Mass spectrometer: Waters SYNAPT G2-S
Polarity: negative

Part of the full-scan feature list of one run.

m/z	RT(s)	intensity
483.155	261	1.2e3
485.114	261	4.9e2
521.111	261	4.7e2
197.082	261	4.4e2
637.140	261	3.5e2
219.064	262	1.2e3
433.116	262	8.1e2
515.149	262	4.5e2
175.025	263	2.2e3
113.024	263	1.8e3
465.069	263	1.7e3
413.107	263	1.3e3
347.134	263	1.3e3
273.077	263	1.2e3
443.193	263	6.7e2
547.145	263	6.3e2
543.048	263	6.1e2
271.118	263	5.3e2
299.151	263	5.2e2
277.166	263	5.1e2
227.129	263	5.0e2
209.093	263	3.8e2
284.151	264	1.9e3
244.156	264	1.5e3
199.097	264	1.5e3
292.117	264	1.4e3
746.826	264	1.1e3
155.107	264	1.1e3
193.035	264	7.7e2
405.176	264	6.7e2
309.064	264	6.4e2
390.085	264	5.6e2
593.153	264	5.4e2
221.080	264	5.0e2
885.364	264	4.7e2
407.191	264	4.6e2
747.322	264	4.5e2
157.123	264	4.3e2
385.152	266	1.7e3
485.168	266	1.5e3
